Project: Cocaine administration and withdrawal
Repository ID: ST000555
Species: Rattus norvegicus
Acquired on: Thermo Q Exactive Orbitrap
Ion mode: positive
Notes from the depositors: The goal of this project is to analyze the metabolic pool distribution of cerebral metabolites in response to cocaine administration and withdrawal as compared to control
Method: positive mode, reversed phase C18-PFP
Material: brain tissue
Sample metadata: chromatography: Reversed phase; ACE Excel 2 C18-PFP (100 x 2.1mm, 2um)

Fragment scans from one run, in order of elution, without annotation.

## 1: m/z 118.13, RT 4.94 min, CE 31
[100.14,13]; [85.09,11]; [72.13,999]

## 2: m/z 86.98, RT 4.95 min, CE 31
[69.07,999]; [59.12,26]; [57.05,38]; [55.08,130]

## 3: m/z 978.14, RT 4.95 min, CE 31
[967.68,175]; [966.34,266]; [963.38,197]; [961.13,436]; [960.06,555]; [959.35,449]; [958.56,315]; [946.54,165]; [945.64,999]; [942.75,192]; [941.45,136]; [939.77,201]; [932.83,419]; [918.07,402]; [898.46,423]; [893.98,136]; [880.68,208]; [863.96,262]; [849.96,158]; [847.12,185]; [811.96,139]; [805.95,125]; [785.03,287]; [767.70,256]; [756.71,182]; [636.22,153]; [633.52,217]; [586.37,165]

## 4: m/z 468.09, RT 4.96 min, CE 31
[454.72,176]; [451.33,311]; [450.37,653]; [449.28,693]; [445.16,418]; [443.16,177]; [438.93,742]; [436.98,276]; [435.93,230]; [435.09,703]; [425.59,280]; [424.55,170]; [421.41,999]; [413.29,283]; [411.02,258]; [407.10,300]; [406.31,192]; [395.20,173]; [393.22,395]; [392.19,336]; [365.04,169]; [349.31,210]; [341.37,242]; [326.41,398]; [325.24,234]; [295.30,181]; [285.20,285]; [279.39,167]

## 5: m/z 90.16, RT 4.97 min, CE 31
[90.20,39]; [73.06,14]; [72.03,999]; [62.03,627]; [61.28,260]; [58.26,21]

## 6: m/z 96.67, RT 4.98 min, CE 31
[79.16,498]; [69.09,999]; [67.15,18]; [55.16,851]

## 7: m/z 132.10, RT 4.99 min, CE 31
[104.07,10]; [89.05,31]; [86.10,999]

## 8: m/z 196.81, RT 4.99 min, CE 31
[183.06,30]; [180.22,24]; [179.11,999]; [178.13,217]; [169.18,91]; [168.15,63]; [166.94,139]; [165.06,159]; [163.96,568]; [161.22,76]; [155.12,45]; [154.10,104]; [152.98,78]; [152.21,77]; [151.18,319]; [150.14,52]; [141.26,55]; [140.19,26]; [139.23,37]; [138.28,29]; [137.22,130]; [136.24,30]; [135.28,50]; [124.13,35]; [123.08,72]; [112.94,27]; [109.15,66]; [95.18,41]

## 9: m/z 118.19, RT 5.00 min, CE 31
[100.09,12]; [72.09,999]

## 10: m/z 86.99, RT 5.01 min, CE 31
[69.08,999]; [59.20,17]; [57.19,35]; [55.10,586]

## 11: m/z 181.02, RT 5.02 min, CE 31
[163.09,83]; [162.06,48]; [161.09,27]; [153.10,10]; [152.15,14]; [149.08,40]; [148.22,11]; [138.13,10]; [136.11,12]; [135.11,221]; [134.14,999]; [133.15,634]; [132.08,30]; [123.20,10]; [121.14,15]

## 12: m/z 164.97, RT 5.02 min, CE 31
[150.91,19]; [134.02,34]; [132.98,999]; [132.07,123]; [118.05,14]

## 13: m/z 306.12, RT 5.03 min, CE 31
[288.88,999]; [271.13,46]; [216.69,64]; [144.94,92]

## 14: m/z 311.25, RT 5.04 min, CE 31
[311.27,657]; [303.19,125]; [296.74,113]; [295.26,72]; [293.21,999]; [292.21,201]; [283.29,142]; [282.02,158]; [280.14,129]; [278.86,735]; [276.21,62]; [275.18,76]; [267.31,86]; [265.04,209]; [254.24,136]; [252.18,96]; [251.43,79]; [250.60,62]; [243.26,74]; [240.09,74]; [239.25,74]; [237.28,190]; [198.20,58]; [177.12,411]; [167.05,276]; [165.24,59]; [150.21,58]; [143.21,173]

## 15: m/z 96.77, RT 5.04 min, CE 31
[97.08,62]; [79.18,592]; [69.18,999]; [68.13,112]; [67.12,116]; [57.18,19]; [55.11,541]

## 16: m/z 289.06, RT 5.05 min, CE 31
[271.24,220]; [270.28,999]; [260.20,13]; [257.07,20]; [256.10,13]; [243.10,26]; [242.05,18]; [145.21,15]; [144.10,82]; [119.16,12]; [118.15,126]; [100.14,28]

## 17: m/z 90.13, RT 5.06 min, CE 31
[90.29,21]; [73.30,10]; [72.13,999]; [67.91,14]; [62.14,462]; [61.39,408]; [60.52,24]; [59.35,10]; [58.34,37]; [57.01,42]

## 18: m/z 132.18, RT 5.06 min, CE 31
[89.05,13]; [86.14,999]

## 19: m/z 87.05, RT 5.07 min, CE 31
[86.99,13]; [69.08,904]; [57.16,90]; [55.10,999]

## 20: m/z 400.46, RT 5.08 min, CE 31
[383.26,25]; [382.25,50]; [381.28,57]; [369.19,16]; [368.00,16]; [367.17,21]; [355.20,15]; [353.05,20]; [342.32,127]; [341.20,999]; [337.74,10]; [325.53,13]; [310.41,16]; [257.28,33]; [240.14,45]; [239.14,271]; [238.52,29]; [221.29,13]; [213.18,24]; [206.23,14]; [144.11,42]; [137.10,17]; [123.16,20]

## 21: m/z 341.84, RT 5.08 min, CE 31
[324.97,999]; [323.25,53]; [313.09,14]; [310.25,48]; [309.15,72]; [305.29,11]; [296.11,15]; [295.07,46]; [285.43,12]; [283.29,19]; [281.07,12]; [267.25,13]

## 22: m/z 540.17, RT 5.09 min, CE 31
[530.94,156]; [528.22,259]; [527.40,130]; [524.47,444]; [523.15,509]; [522.47,398]; [521.47,999]; [519.40,224]; [513.62,120]; [510.88,279]; [508.94,306]; [508.05,191]; [507.17,488]; [506.06,280]; [503.96,230]; [496.56,185]; [495.68,397]; [494.11,116]; [493.15,291]; [481.38,235]; [478.45,133]; [465.00,204]; [452.85,122]; [411.13,154]; [395.48,149]; [393.06,140]; [336.90,146]; [251.14,141]

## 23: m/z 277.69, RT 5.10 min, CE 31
[262.66,167]; [261.08,135]; [260.01,469]; [259.09,762]; [250.24,116]; [249.26,124]; [248.62,118]; [246.98,121]; [246.04,219]; [245.00,999]; [241.21,243]; [236.19,97]; [235.13,405]; [234.04,73]; [232.99,100]; [232.12,86]; [231.17,250]; [221.27,113]; [220.17,72]; [219.14,260]; [218.22,72]; [215.11,86]; [207.16,80]; [204.21,70]; [203.16,75]; [201.18,299]; [149.25,84]; [113.15,84]

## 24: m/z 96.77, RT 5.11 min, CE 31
[79.19,926]; [69.15,999]; [68.23,115]; [67.21,182]; [55.12,672]; [54.18,170]

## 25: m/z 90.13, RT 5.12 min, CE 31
[90.15,41]; [73.20,57]; [72.10,999]; [62.18,462]; [61.50,528]; [58.15,52]; [57.31,12]

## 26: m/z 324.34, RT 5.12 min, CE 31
[307.37,108]; [306.30,999]; [305.30,320]; [304.54,40]; [288.32,193]; [287.31,186]; [286.36,84]; [280.32,73]; [278.34,30]; [277.35,32]; [262.32,60]; [261.30,63]; [260.45,33]; [259.46,45]; [258.29,48]; [250.22,39]; [245.27,33]; [244.21,73]; [243.23,35]; [239.33,50]; [235.22,40]; [221.33,114]; [220.28,46]; [218.26,31]; [207.23,36]; [128.11,39]; [113.22,91]; [100.11,350]

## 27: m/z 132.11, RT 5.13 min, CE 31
[89.00,15]; [86.14,999]

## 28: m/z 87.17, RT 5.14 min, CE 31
[87.27,14]; [69.12,827]; [59.06,11]; [57.19,96]; [55.12,999]

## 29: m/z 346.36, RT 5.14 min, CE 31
[332.50,62]; [328.95,999]; [327.85,478]; [326.69,48]; [317.07,127]; [314.10,136]; [313.10,204]; [310.07,79]; [303.22,58]; [301.03,69]; [297.03,440]; [295.56,89]; [291.17,63]; [287.33,52]; [283.30,63]; [282.30,74]; [274.95,95]; [271.28,71]; [269.23,127]; [259.04,70]; [254.19,51]; [245.45,78]; [243.26,54]; [242.19,101]; [239.33,50]; [225.87,68]; [118.22,77]; [113.12,54]

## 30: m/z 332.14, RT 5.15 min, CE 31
[332.34,22]; [315.10,59]; [314.19,51]; [313.11,49]; [303.17,18]; [301.21,10]; [300.11,32]; [299.07,47]; [297.07,999]; [295.14,10]; [289.15,20]; [287.14,17]; [285.19,21]; [191.07,11]

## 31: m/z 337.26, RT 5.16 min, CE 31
[337.24,145]; [327.66,91]; [322.70,57]; [320.35,224]; [319.25,999]; [318.17,107]; [308.57,59]; [306.23,83]; [304.96,715]; [304.00,226]; [301.90,124]; [295.05,84]; [291.22,145]; [277.26,98]; [267.34,66]; [264.20,135]; [263.23,459]; [262.55,121]; [256.29,83]; [249.92,57]; [235.21,98]; [222.92,104]; [210.24,78]; [197.06,209]; [185.12,82]; [179.77,72]; [139.12,83]; [127.18,123]

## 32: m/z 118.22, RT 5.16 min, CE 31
[72.13,999]

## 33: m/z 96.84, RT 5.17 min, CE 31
[79.21,620]; [69.17,999]; [68.21,92]; [55.21,700]; [53.22,56]

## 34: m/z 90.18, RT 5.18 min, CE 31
[90.04,24]; [73.20,49]; [72.14,999]; [61.98,645]; [61.17,307]; [59.87,23]; [58.20,48]

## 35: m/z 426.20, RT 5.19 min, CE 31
[426.50,14]; [417.06,31]; [409.23,42]; [408.26,58]; [407.35,65]; [399.09,16]; [396.90,15]; [395.30,48]; [394.52,40]; [393.23,89]; [390.97,114]; [390.33,41]; [389.27,15]; [383.34,33]; [382.72,17]; [382.09,25]; [381.15,100]; [380.42,30]; [379.15,18]; [373.20,999]; [367.05,25]; [365.43,22]; [363.82,23]; [355.30,229]; [353.29,12]; [349.02,12]; [323.42,16]; [308.99,16]

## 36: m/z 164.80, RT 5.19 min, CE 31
[150.96,21]; [147.08,16]; [146.13,10]; [134.04,64]; [132.97,999]; [132.05,254]; [118.07,27]

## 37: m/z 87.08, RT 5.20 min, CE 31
[69.13,594]; [59.20,16]; [57.15,106]; [55.09,999]

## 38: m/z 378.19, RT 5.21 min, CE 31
[360.88,999]; [288.92,338]; [216.71,170]; [215.40,11]; [144.96,263]

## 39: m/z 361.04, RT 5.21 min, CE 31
[361.36,983]; [352.22,180]; [347.19,328]; [346.36,736]; [344.23,363]; [343.19,999]; [342.32,773]; [333.26,926]; [332.17,372]; [331.35,598]; [330.16,522]; [329.16,463]; [328.05,395]; [317.69,218]; [316.95,351]; [315.96,531]; [315.12,610]; [314.39,194]; [313.07,242]; [305.03,190]; [302.36,231]; [300.19,389]; [289.22,215]; [288.56,210]; [268.40,285]; [251.14,415]; [250.14,214]; [187.00,204]

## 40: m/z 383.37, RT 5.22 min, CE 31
[383.33,999]; [366.20,83]; [365.55,167]; [364.82,569]; [351.64,52]; [347.33,99]; [340.04,69]; [337.42,173]; [326.63,111]; [325.57,61]; [321.42,48]; [311.09,329]; [308.32,72]; [307.00,84]; [303.16,84]; [297.10,89]; [293.05,136]; [291.98,119]; [288.11,80]; [245.13,122]; [237.11,136]; [220.45,85]; [219.84,50]; [215.19,67]; [202.98,83]; [161.08,296]; [147.27,54]; [132.13,65]

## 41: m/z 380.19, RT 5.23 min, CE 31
[362.94,46]; [361.92,999]; [291.01,14]; [289.96,217]; [288.97,80]; [217.78,54]; [216.95,56]; [216.20,27]; [145.98,65]; [145.04,111]

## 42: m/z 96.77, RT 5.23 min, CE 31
[79.22,450]; [69.17,345]; [68.10,277]; [55.07,999]

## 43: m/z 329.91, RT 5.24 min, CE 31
[330.20,979]; [315.30,393]; [314.49,378]; [313.20,286]; [311.13,680]; [309.14,198]; [306.18,259]; [301.08,361]; [299.13,289]; [297.04,999]; [293.12,252]; [287.15,331]; [286.18,495]; [285.29,401]; [283.15,756]; [273.19,358]; [271.00,201]; [269.13,546]; [259.09,267]; [257.09,378]; [255.07,274]; [251.26,370]; [244.14,353]; [241.15,297]; [233.09,212]; [203.03,264]; [172.92,201]; [135.10,202]

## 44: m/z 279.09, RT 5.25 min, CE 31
[204.82,999]; [149.07,299]

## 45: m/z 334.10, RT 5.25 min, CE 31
[334.26,23]; [317.17,145]; [316.35,143]; [315.21,164]; [307.07,74]; [306.05,38]; [305.08,67]; [302.98,182]; [302.19,61]; [301.15,107]; [299.14,999]; [291.07,45]; [290.12,48]; [289.18,67]; [288.20,78]; [287.11,67]; [285.30,37]; [279.05,43]; [277.20,51]; [273.08,50]; [271.01,34]; [258.37,34]; [257.04,52]; [244.81,43]; [228.83,24]; [225.59,31]; [223.09,49]; [188.91,25]

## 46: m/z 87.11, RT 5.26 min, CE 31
[87.12,18]; [69.18,588]; [59.14,15]; [57.17,83]; [55.08,999]

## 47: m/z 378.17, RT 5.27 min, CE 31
[360.90,999]; [289.02,308]; [288.37,50]; [216.77,167]; [215.63,24]; [144.96,270]

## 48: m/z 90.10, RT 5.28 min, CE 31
[90.19,16]; [83.15,12]; [73.16,40]; [72.06,999]; [62.14,403]; [61.38,275]; [60.07,27]; [57.28,28]; [55.33,11]

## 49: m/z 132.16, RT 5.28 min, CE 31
[104.08,14]; [89.05,22]; [86.11,999]

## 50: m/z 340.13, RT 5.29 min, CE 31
[340.36,13]; [335.18,14]; [324.93,19]; [323.33,565]; [322.63,160]; [321.21,81]; [310.99,41]; [309.18,24]; [308.20,29]; [307.18,82]; [305.27,184]; [304.48,12]; [297.03,14]; [295.06,16]; [293.20,16]; [281.15,18]; [279.04,22]; [249.24,69]; [247.13,68]; [231.17,999]; [213.17,234]; [209.27,14]; [203.31,41]; [189.19,93]; [147.13,19]; [145.23,14]; [135.20,15]; [129.14,13]

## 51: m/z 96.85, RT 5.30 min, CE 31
[97.21,96]; [79.05,988]; [69.18,501]; [55.24,999]
